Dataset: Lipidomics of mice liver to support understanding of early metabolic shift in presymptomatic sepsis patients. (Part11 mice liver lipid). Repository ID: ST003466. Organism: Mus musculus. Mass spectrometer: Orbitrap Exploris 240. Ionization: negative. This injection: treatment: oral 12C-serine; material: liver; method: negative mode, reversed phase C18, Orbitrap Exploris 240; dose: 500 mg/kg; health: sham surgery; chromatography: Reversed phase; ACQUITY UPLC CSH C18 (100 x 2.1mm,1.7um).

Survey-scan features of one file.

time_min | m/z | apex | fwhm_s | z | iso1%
13.41 | 1239.167 | 3.4e5 | 14 | - | -
13.41 | 1161.054 | 2.8e5 | 5 | - | -
13.41 | 1187.143 | 2.1e5 | 5 | - | -
13.41 | 1161.142 | 1.5e5 | 9 | - | -
13.42 | 743.139 | 4.5e5 | 5 | 1 | 72
13.42 | 942.206 | 2.1e5 | 3 | - | -
13.42 | 1068.204 | 1.4e5 | 3 | - | -
13.44 | 1019.221 | 6.0e5 | 4 | - | -
13.44 | 1021.220 | 5.0e5 | 3 | - | -
13.45 | 1016.197 | 1.2e6 | 7 | 1 | 38
13.45 | 996.260 | 4.0e5 | 3 | 1 | 91
13.45 | 221.025 | 3.8e5 | 20 | - | -
13.45 | 995.260 | 3.5e5 | 3 | - | -
13.45 | 607.328 | 2.2e5 | 16 | - | -
13.46 | 368.889 | 2.5e5 | 20 | - | -
13.48 | 1126.177 | 3.6e5 | 4 | 1 | 105
13.48 | 1131.141 | 2.4e5 | 7 | - | -
13.48 | 692.339 | 1.8e5 | 3 | - | -
13.48 | 248.900 | 1.7e5 | 8 | - | -
13.48 | 898.151 | 1.6e5 | 3 | - | -
13.49 | 1033.184 | 1.1e6 | 4 | 1 | 63
13.49 | 1152.189 | 1.1e6 | 12 | - | -
13.49 | 1100.090 | 1.0e6 | 3 | 1 | 61
13.49 | 1092.058 | 7.8e5 | 4 | 1 | 57
13.49 | 1037.194 | 6.7e5 | 5 | 1 | 99
13.49 | 1185.178 | 5.1e5 | 4 | 1 | 108
13.49 | 807.102 | 4.6e5 | 3 | 1 | 35
13.49 | 1090.059 | 4.6e5 | 4 | 1 | 77
13.49 | 1102.173 | 3.6e5 | 5 | 1 | 97
13.49 | 650.572 | 3.1e5 | 3 | - | -
13.49 | 1125.175 | 2.9e5 | 5 | - | -
13.49 | 1217.145 | 2.4e5 | 5 | - | -
13.49 | 1055.166 | 2.4e5 | 6 | 1 | 72
13.49 | 1066.083 | 2.2e5 | 3 | - | -
13.49 | 235.926 | 1.9e5 | 12 | - | -
13.49 | 384.935 | 1.7e5 | 18 | - | -
13.49 | 498.847 | 1.5e5 | 20 | - | -
13.49 | 572.852 | 1.5e5 | 7 | - | -
13.50 | 1155.186 | 9.8e5 | 12 | 1 | 61
13.50 | 896.154 | 8.9e5 | 3 | - | -
13.50 | 1110.118 | 3.9e5 | 3 | 1 | 71
13.50 | 1132.140 | 2.8e5 | 7 | 1 | 86
13.50 | 1053.167 | 2.0e5 | 5 | 1 | 70
13.50 | 231.932 | 1.8e5 | 7 | - | -
13.50 | 436.877 | 1.6e5 | 18 | - | -
13.50 | 259.934 | 1.2e5 | 7 | - | -
13.50 | 997.077 | 1.2e5 | 7 | - | -
13.51 | 1266.229 | 4.4e5 | 5 | - | -
13.51 | 1265.229 | 3.3e5 | 6 | - | -
13.52 | 1268.226 | 2.9e5 | 6 | 1 | 93
13.52 | 316.948 | 2.9e5 | 12 | - | -
13.52 | 226.966 | 1.9e5 | 19 | - | -
13.52 | 1380.223 | 1.5e5 | 6 | - | -
13.53 | 964.211 | 6.3e5 | 3 | - | -
13.53 | 834.189 | 5.5e5 | 3 | 1 | 60
13.53 | 833.188 | 5.3e5 | 3 | - | -
13.53 | 819.175 | 4.8e5 | 4 | - | -
13.53 | 639.128 | 3.2e5 | 3 | - | -
13.53 | 461.116 | 2.9e5 | 3 | - | -
13.53 | 1160.164 | 2.4e5 | 18 | - | -
13.53 | 306.919 | 1.5e5 | 15 | - | -
13.54 | 1278.101 | 4.4e5 | 3 | 1 | 103
13.54 | 238.932 | 1.9e5 | 8 | - | -
13.57 | 1083.183 | 1.1e6 | 3 | - | -
13.57 | 446.905 | 5.6e5 | 3 | - | -
13.57 | 949.163 | 4.4e5 | 3 | - | -
13.57 | 1128.176 | 3.1e5 | 3 | - | -
13.57 | 1041.197 | 2.8e5 | 8 | 1 | 101
13.58 | 921.150 | 7.3e5 | 3 | 1 | 78
13.58 | 950.165 | 5.8e5 | 3 | - | -
13.60 | 993.650 | 1.0e6 | 4 | 1 | 65
13.60 | 847.646 | 6.8e5 | 5 | 1 | 62
13.60 | 1071.166 | 6.1e5 | 7 | - | -
13.60 | 567.088 | 5.4e5 | 4 | - | -
13.60 | 227.492 | 4.3e5 | 5 | - | -
13.60 | 1263.178 | 3.9e5 | 8 | - | -
13.60 | 1272.204 | 3.4e5 | 5 | - | -
13.60 | 1032.156 | 2.9e5 | 5 | - | -
13.61 | 299.044 | 9.2e5 | 3 | - | -
13.61 | 201.071 | 7.8e5 | 5 | - | -
13.61 | 877.215 | 7.7e5 | 4 | - | -
13.61 | 879.214 | 7.2e5 | 3 | - | -
13.61 | 1072.166 | 6.9e5 | 7 | 1 | 81
13.61 | 1208.267 | 5.3e5 | 3 | 1 | 110
13.61 | 951.171 | 5.2e5 | 5 | - | -
13.61 | 1325.196 | 4.8e5 | 4 | - | -
13.61 | 778.576 | 4.7e5 | 5 | - | -
13.61 | 1055.620 | 4.6e5 | 4 | - | -
13.61 | 1296.236 | 4.4e5 | 5 | - | -
13.61 | 1061.638 | 4.3e5 | 5 | - | -
13.61 | 915.634 | 3.6e5 | 4 | - | -
13.61 | 1253.148 | 3.6e5 | 6 | - | -
13.62 | 389.094 | 7.8e5 | 3 | - | -
13.62 | 878.216 | 7.1e5 | 3 | - | -
13.62 | 1285.280 | 6.9e5 | 3 | 1 | 77
13.62 | 1198.285 | 6.7e5 | 3 | - | -
13.62 | 987.632 | 5.9e5 | 5 | - | -
13.62 | 935.111 | 5.8e5 | 7 | - | -
13.62 | 1187.266 | 5.2e5 | 3 | - | -
13.62 | 1207.271 | 4.1e5 | 3 | - | -
13.62 | 1293.242 | 3.7e5 | 5 | - | -
13.62 | 1123.607 | 3.4e5 | 5 | - | -
13.62 | 227.496 | 3.3e5 | 7 | - | -
13.62 | 1131.133 | 3.2e5 | 4 | - | -
13.63 | 967.633 | 5.3e5 | 4 | 1 | 52
13.63 | 639.127 | 4.6e5 | 3 | - | -
13.63 | 821.631 | 3.8e5 | 5 | - | -
13.64 | 905.228 | 1.2e6 | 5 | - | -
13.64 | 1249.253 | 5.0e5 | 6 | - | -
13.64 | 1009.129 | 4.8e5 | 4 | 1 | 88
13.64 | 908.226 | 4.7e5 | 4 | - | -
13.64 | 1273.206 | 3.4e5 | 3 | - | -
13.65 | 1097.201 | 1.0e6 | 8 | - | -
13.65 | 860.638 | 5.4e5 | 6 | 1 | 69
13.65 | 937.111 | 3.7e5 | 2 | - | -
13.65 | 1182.197 | 2.7e5 | 3 | - | -
13.65 | 889.617 | 2.4e5 | 3 | - | -
13.66 | 1264.177 | 6.8e5 | 7 | - | -
13.66 | 1254.148 | 5.2e5 | 7 | 1 | 73
13.66 | 1262.179 | 4.5e5 | 4 | - | -
13.66 | 1252.146 | 3.1e5 | 4 | - | -
13.66 | 1186.185 | 2.3e5 | 3 | 1 | 81
13.67 | 1161.226 | 1.2e6 | 8 | 1 | 102
13.67 | 1214.157 | 2.4e5 | 7 | - | -
13.67 | 1212.154 | 2.3e5 | 5 | - | -
13.67 | 1276.201 | 1.9e5 | 4 | 1 | 81
13.67 | 1211.153 | 1.9e5 | 7 | - | -
13.67 | 1305.213 | 1.9e5 | 10 | - | -
13.69 | 1159.238 | 9.0e5 | 4 | 1 | 102
13.69 | 1228.225 | 3.9e5 | 3 | - | -
13.69 | 1293.161 | 2.3e5 | 7 | - | -
13.69 | 1131.261 | 1.3e5 | 7 | - | -
13.70 | 1290.173 | 4.1e5 | 8 | - | -
13.70 | 1227.222 | 2.9e5 | 5 | - | -
13.70 | 346.018 | 1.5e5 | 13 | - | -
13.70 | 780.591 | 1.5e5 | 3 | - | -
13.71 | 1277.101 | 1.1e6 | 6 | - | -
13.71 | 221.025 | 4.2e5 | 32 | - | -
13.71 | 210.950 | 3.7e5 | 15 | - | -
13.71 | 256.955 | 3.2e5 | 14 | - | -
13.71 | 299.002 | 2.9e5 | 14 | - | -
13.71 | 1326.104 | 1.7e5 | 3 | 1 | 60
13.71 | 1323.105 | 1.3e5 | 5 | - | -
13.72 | 683.528 | 4.6e5 | 4 | 1 | 36
13.72 | 491.359 | 2.9e5 | 21 | - | -
13.72 | 1328.199 | 2.2e5 | 14 | - | -
13.72 | 755.489 | 1.9e5 | 3 | 1 | 36
13.72 | 226.966 | 1.8e5 | 16 | - | -
13.72 | 607.328 | 1.7e5 | 14 | - | -
13.72 | 235.926 | 1.5e5 | 8 | - | -
13.72 | 231.932 | 1.4e5 | 14 | - | -
13.72 | 371.065 | 1.3e5 | 6 | - | -
13.72 | 1222.189 | 1.3e5 | 5 | - | -
13.73 | 1206.062 | 4.2e5 | 5 | 1 | 118
13.73 | 1215.157 | 2.3e5 | 6 | - | -
13.73 | 1283.095 | 2.3e5 | 5 | 1 | 48
13.73 | 249.978 | 1.5e5 | 15 | - | -
13.73 | 377.273 | 1.5e5 | 14 | - | -
13.73 | 733.544 | 1.3e5 | 3 | - | -
13.74 | 1065.223 | 7.6e5 | 4 | 1 | 89
13.74 | 1205.061 | 3.2e5 | 5 | - | -
13.74 | 1253.065 | 2.5e5 | 3 | 1 | 60
13.74 | 1326.197 | 2.4e5 | 15 | - | -
13.74 | 1296.111 | 2.3e5 | 5 | 1 | 117
13.74 | 1251.066 | 2.0e5 | 3 | 1 | 74
13.74 | 1440.075 | 1.7e5 | 3 | 1 | 108
13.74 | 1295.115 | 1.6e5 | 7 | - | -
13.75 | 1370.151 | 3.0e5 | 6 | - | -
13.75 | 436.877 | 1.8e5 | 6 | - | -
13.75 | 1337.066 | 1.7e5 | 5 | - | -
13.75 | 1164.208 | 1.5e5 | 3 | - | -
13.75 | 1085.218 | 1.5e5 | 6 | 1 | 87
13.76 | 862.184 | 4.5e5 | 4 | 1 | 68
13.76 | 1429.118 | 4.3e5 | 12 | - | -
13.76 | 1338.067 | 2.8e5 | 5 | 1 | 89
13.77 | 1154.188 | 1.2e6 | 5 | 1 | 74
13.77 | 1151.188 | 1.1e6 | 4 | - | -
13.77 | 1024.206 | 5.2e5 | 4 | - | -
13.77 | 861.184 | 5.1e5 | 4 | - | -
13.77 | 978.231 | 4.6e5 | 4 | 1 | 81
13.77 | 521.083 | 4.6e5 | 4 | - | -
13.77 | 977.230 | 4.5e5 | 5 | - | -
13.77 | 964.211 | 4.4e5 | 5 | - | -
13.77 | 661.109 | 3.9e5 | 3 | 1 | 38
13.77 | 1073.168 | 3.4e5 | 5 | - | -
13.77 | 1174.195 | 3.0e5 | 4 | - | -
13.77 | 522.083 | 2.7e5 | 4 | 1 | 55
13.77 | 1040.122 | 2.3e5 | 4 | 1 | 47
13.77 | 1182.200 | 2.1e5 | 3 | - | -
13.77 | 709.542 | 2.1e5 | 4 | - | -
13.77 | 1192.223 | 1.6e5 | 3 | - | -
13.77 | 910.653 | 1.4e5 | 4 | - | -
13.77 | 1051.149 | 1.3e5 | 3 | - | -
13.77 | 294.885 | 1.3e5 | 14 | - | -
13.77 | 1383.213 | 1.3e5 | 12 | - | -
13.78 | 878.127 | 3.5e5 | 3 | 1 | 70
13.78 | 1191.098 | 3.1e5 | 4 | 1 | 106
13.78 | 1255.111 | 2.7e5 | 3 | 1 | 82
13.78 | 1150.091 | 2.0e5 | 4 | - | -
13.78 | 1253.112 | 1.7e5 | 5 | 1 | 114
13.78 | 1354.112 | 1.4e5 | 7 | - | -
13.79 | 877.124 | 3.1e5 | 3 | - | -
13.79 | 1431.118 | 2.5e5 | 14 | - | -
13.80 | 949.163 | 8.9e5 | 5 | 1 | 93
13.80 | 1039.215 | 6.8e5 | 5 | 1 | 82
13.80 | 1077.189 | 2.9e5 | 5 | 1 | 89
13.80 | 1075.187 | 2.4e5 | 6 | 1 | 99
13.82 | 638.573 | 1.2e6 | 4 | 1 | 43
13.82 | 732.576 | 5.7e5 | 4 | 1 | 41
13.82 | 628.544 | 5.3e5 | 3 | 1 | 39
13.82 | 772.586 | 3.8e5 | 5 | 1 | 51
13.82 | 677.566 | 2.8e5 | 4 | 1 | 61
13.82 | 1323.107 | 2.6e5 | 3 | 1 | 100
13.82 | 706.559 | 1.8e5 | 4 | - | -
13.82 | 778.566 | 1.4e5 | 3 | 1 | 70
13.84 | 1172.237 | 9.9e5 | 3 | - | -
13.84 | 1146.095 | 7.0e5 | 9 | 1 | 110
13.84 | 1096.218 | 5.9e5 | 4 | - | -
13.84 | 844.643 | 5.8e5 | 3 | 1 | 44
13.84 | 567.088 | 5.0e5 | 4 | 1 | 52
13.84 | 461.116 | 4.5e5 | 3 | 1 | 42
13.84 | 1173.224 | 4.4e5 | 3 | - | -
13.84 | 1101.254 | 4.0e5 | 3 | 1 | 110
13.84 | 1011.129 | 2.7e5 | 5 | 1 | 63
13.84 | 1038.235 | 2.6e5 | 3 | - | -
13.84 | 1011.201 | 2.4e5 | 3 | - | -
13.84 | 880.126 | 1.9e5 | 9 | - | -
13.84 | 798.601 | 1.6e5 | 5 | - | -
13.84 | 1245.145 | 1.6e5 | 4 | 1 | 99
13.84 | 886.656 | 1.6e5 | 5 | 1 | 84
13.84 | 799.605 | 1.4e5 | 4 | - | -
13.85 | 970.190 | 7.2e5 | 3 | 1 | 47
13.85 | 1145.094 | 5.9e5 | 15 | - | -
13.85 | 803.105 | 5.0e5 | 3 | 1 | 62
13.85 | 1247.221 | 4.8e5 | 5 | - | -
13.85 | 1379.107 | 4.4e5 | 7 | 1 | 125
13.85 | 922.660 | 4.3e5 | 3 | 1 | 62
13.85 | 1114.228 | 3.6e5 | 4 | - | -
13.85 | 1122.238 | 2.6e5 | 5 | 1 | 59
13.85 | 894.155 | 2.4e5 | 3 | - | -
13.85 | 1102.182 | 2.3e5 | 11 | - | -
13.85 | 1125.210 | 2.3e5 | 4 | 1 | 91
13.85 | 507.121 | 2.0e5 | 3 | - | -
13.85 | 306.919 | 1.8e5 | 14 | - | -
13.85 | 871.662 | 1.7e5 | 3 | - | -
13.85 | 1215.158 | 1.7e5 | 4 | - | -
13.85 | 1253.211 | 1.4e5 | 4 | - | -
13.85 | 1319.141 | 1.4e5 | 4 | 1 | 106
13.86 | 1248.220 | 6.1e5 | 4 | 1 | 105
13.86 | 818.628 | 4.3e5 | 3 | 1 | 47
13.86 | 1163.218 | 2.4e5 | 3 | 1 | 57
13.86 | 300.902 | 1.8e5 | 15 | - | -
13.87 | 493.242 | 2.9e5 | 15 | - | -
13.87 | 896.643 | 2.6e5 | 4 | 1 | 68
13.87 | 964.632 | 1.2e5 | 3 | - | -
13.88 | 703.582 | 4.0e5 | 3 | - | -
13.88 | 1303.211 | 2.3e5 | 15 | - | -
13.88 | 341.049 | 2.0e5 | 14 | - | -
13.88 | 1306.209 | 1.8e5 | 14 | - | -
13.88 | 1185.179 | 1.6e5 | 4 | 1 | 112
13.88 | 1432.121 | 1.6e5 | 14 | - | -
13.88 | 1301.207 | 1.3e5 | 7 | 1 | 102
13.89 | 758.591 | 6.3e5 | 3 | 1 | 51
13.89 | 1263.139 | 5.8e5 | 12 | 1 | 97
13.90 | 1430.118 | 3.5e5 | 21 | - | -
13.91 | 654.560 | 9.8e5 | 4 | - | -
13.91 | 378.918 | 7.9e5 | 87 | - | -
13.91 | 1337.195 | 4.4e5 | 5 | - | -
13.91 | 1339.192 | 3.2e5 | 7 | - | -
13.91 | 1368.255 | 2.6e5 | 5 | - | -
13.92 | 299.044 | 9.2e5 | 3 | - | -
13.92 | 1267.226 | 9.1e5 | 10 | - | -
13.92 | 1039.233 | 8.6e5 | 3 | 1 | 75
13.92 | 1038.235 | 7.8e5 | 4 | - | -
13.92 | 201.071 | 6.9e5 | 4 | - | -
13.92 | 1260.287 | 6.7e5 | 5 | 1 | 117
13.92 | 1011.200 | 6.0e5 | 6 | - | -
13.92 | 815.177 | 5.7e5 | 4 | - | -
13.92 | 1361.290 | 5.5e5 | 5 | 1 | 71
13.92 | 803.105 | 5.1e5 | 5 | 1 | 59
13.92 | 325.184 | 4.3e5 | 12 | - | -
13.92 | 227.494 | 3.8e5 | 4 | - | -
13.92 | 895.156 | 3.6e5 | 6 | - | -
13.92 | 440.889 | 3.6e5 | 42 | - | -
13.92 | 311.169 | 3.3e5 | 20 | - | -
13.92 | 792.143 | 2.9e5 | 6 | - | -
13.94 | 203.074 | 1.2e6 | 3 | - | -
13.94 | 1262.286 | 1.0e6 | 3 | 1 | 55
13.94 | 1249.497 | 7.8e5 | 3 | - | -
13.94 | 1037.235 | 6.6e5 | 4 | - | -
13.94 | 1012.201 | 6.2e5 | 5 | 1 | 81
13.94 | 1102.257 | 6.1e5 | 5 | 1 | 75
13.94 | 937.110 | 4.5e5 | 5 | - | -
13.94 | 1369.253 | 4.4e5 | 5 | - | -
13.94 | 1281.290 | 4.4e5 | 6 | 1 | 82
13.94 | 1101.259 | 4.2e5 | 5 | - | -
13.94 | 343.994 | 4.1e5 | 4 | - | -
13.94 | 508.876 | 3.5e5 | 16 | - | -
13.94 | 935.111 | 3.3e5 | 5 | - | -
13.94 | 372.901 | 2.7e5 | 6 | - | -
13.94 | 598.855 | 2.7e5 | 6 | - | -
13.95 | 521.083 | 1.2e6 | 3 | 1 | 54
13.95 | 913.663 | 4.4e5 | 5 | - | -
13.95 | 671.100 | 1.9e5 | 7 | - | -
13.96 | 845.674 | 1.2e6 | 5 | 1 | 67
13.96 | 1328.171 | 7.5e5 | 6 | 1 | 78
13.96 | 1323.269 | 5.6e5 | 6 | - | -
13.96 | 1327.185 | 5.5e5 | 8 | - | -
13.96 | 1155.187 | 4.7e5 | 4 | - | -
13.96 | 1338.194 | 4.1e5 | 6 | - | -
13.96 | 1348.227 | 3.4e5 | 6 | - | -
13.97 | 1267.218 | 9.0e5 | 6 | 1 | 82
13.97 | 1180.177 | 5.5e5 | 8 | 1 | 47
13.97 | 1336.194 | 2.4e5 | 6 | - | -
13.97 | 232.915 | 2.2e5 | 69 | - | -
13.98 | 1283.097 | 2.8e5 | 4 | - | -
13.98 | 572.852 | 1.5e5 | 13 | - | -
13.98 | 950.163 | 1.4e5 | 3 | - | -
13.98 | 949.163 | 1.3e5 | 9 | - | -
13.98 | 395.908 | 1.3e5 | 13 | - | -
13.99 | 1277.101 | 1.1e6 | 10 | 1 | 125
13.99 | 1194.154 | 2.5e5 | 4 | 1 | 106
13.99 | 1207.061 | 2.1e5 | 5 | 1 | 77
13.99 | 1325.107 | 2.1e5 | 4 | - | -
13.99 | 1205.066 | 1.4e5 | 3 | 1 | 117
14.00 | 1380.221 | 1.8e5 | 9 | 1 | 82
14.00 | 1323.113 | 1.5e5 | 5 | - | -
14.00 | 1193.150 | 1.4e5 | 5 | - | -
14.01 | 1304.214 | 1.7e5 | 12 | 1 | 111
14.02 | 996.078 | 3.8e5 | 5 | 1 | 89
14.02 | 1319.143 | 2.3e5 | 5 | 1 | 101
14.02 | 256.955 | 2.2e5 | 12 | - | -
14.02 | 1302.210 | 1.5e5 | 7 | - | -
14.02 | 1041.085 | 1.4e5 | 5 | 1 | 61
14.02 | 1245.143 | 1.4e5 | 3 | 1 | 79
14.02 | 1198.148 | 1.3e5 | 5 | - | -
14.03 | 1234.261 | 4.8e5 | 4 | 1 | 95
14.03 | 995.078 | 3.7e5 | 6 | - | -
14.03 | 971.190 | 3.5e5 | 5 | - | -
14.03 | 1040.232 | 2.4e5 | 3 | - | -
14.03 | 805.104 | 1.9e5 | 4 | 1 | 37
14.04 | 1125.208 | 8.2e5 | 4 | 1 | 104
14.04 | 1114.227 | 4.6e5 | 5 | - | -
14.04 | 1121.238 | 4.3e5 | 3 | 1 | 63
14.04 | 1233.261 | 3.2e5 | 5 | - | -
14.04 | 1144.131 | 2.1e5 | 4 | 1 | 69
14.04 | 637.589 | 1.7e5 | 5 | - | -
14.04 | 1216.229 | 1.7e5 | 4 | 1 | 116
14.04 | 1083.241 | 1.4e5 | 5 | - | -
14.04 | 1215.225 | 1.4e5 | 3 | - | -
14.06 | 789.144 | 1.0e6 | 5 | 1 | 76
14.06 | 811.126 | 1.3e5 | 5 | 1 | 65
14.07 | 1205.262 | 6.5e5 | 4 | 1 | 115
14.09 | 1405.127 | 1.7e5 | 10 | 1 | 74
14.09 | 710.630 | 1.5e5 | 5 | 1 | 69
14.10 | 691.581 | 1.6e5 | 4 | 1 | 53
14.10 | 1483.137 | 1.4e5 | 4 | 1 | 116
14.11 | 668.575 | 8.9e5 | 4 | 1 | 57
14.11 | 695.594 | 4.4e5 | 4 | 1 | 57
14.11 | 746.591 | 2.3e5 | 4 | 1 | 52
14.11 | 493.242 | 2.3e5 | 11 | 1 | 33
14.11 | 936.112 | 2.0e5 | 6 | 1 | 95
14.11 | 935.111 | 1.9e5 | 7 | - | -
14.11 | 1261.179 | 1.3e5 | 7 | 1 | 81
14.12 | 1153.187 | 1.1e6 | 5 | 1 | 76
14.12 | 1098.202 | 6.8e5 | 10 | - | -
14.12 | 1100.197 | 5.2e5 | 10 | - | -
14.12 | 1186.176 | 4.7e5 | 5 | 1 | 80
14.12 | 1185.177 | 3.6e5 | 6 | - | -
14.12 | 1180.188 | 3.0e5 | 8 | 1 | 65
14.12 | 1174.196 | 1.6e5 | 4 | - | -
14.12 | 1225.220 | 1.6e5 | 5 | 1 | 80
14.12 | 1240.142 | 1.4e5 | 7 | - | -
14.13 | 1151.190 | 7.9e5 | 5 | 1 | 109
14.13 | 652.588 | 7.8e5 | 4 | 1 | 46
14.13 | 1229.205 | 6.9e5 | 5 | 1 | 110
14.13 | 1139.241 | 5.8e5 | 3 | 1 | 90
14.13 | 642.560 | 3.0e5 | 4 | 1 | 49
14.13 | 1346.160 | 2.6e5 | 10 | 1 | 75
14.13 | 1344.161 | 2.3e5 | 6 | - | -
14.13 | 1423.174 | 2.1e5 | 12 | - | -
14.13 | 341.049 | 1.5e5 | 12 | - | -
14.14 | 1373.177 | 1.9e5 | 6 | 1 | 74
14.14 | 389.077 | 1.8e5 | 7 | - | -
14.14 | 842.671 | 1.7e5 | 4 | 1 | 68
14.14 | 1421.177 | 1.6e5 | 6 | 1 | 124
14.14 | 1306.210 | 1.4e5 | 5 | - | -
14.14 | 1366.174 | 1.4e5 | 5 | - | -
14.15 | 1089.126 | 9.2e5 | 5 | 1 | 48
14.15 | 1285.194 | 2.9e5 | 3 | 1 | 63
14.15 | 1322.253 | 2.8e5 | 3 | 1 | 54
14.15 | 995.077 | 2.4e5 | 4 | - | -
14.15 | 210.950 | 2.1e5 | 12 | - | -
14.15 | 299.002 | 1.7e5 | 12 | - | -
14.15 | 1288.190 | 1.6e5 | 3 | - | -
14.15 | 1283.193 | 1.5e5 | 3 | 1 | 119
14.16 | 1242.238 | 5.0e5 | 3 | 1 | 118
14.16 | 611.133 | 1.2e5 | 3 | - | -
14.18 | 521.083 | 5.3e5 | 7 | 1 | 48
14.18 | 1144.207 | 2.5e5 | 9 | 1 | 95
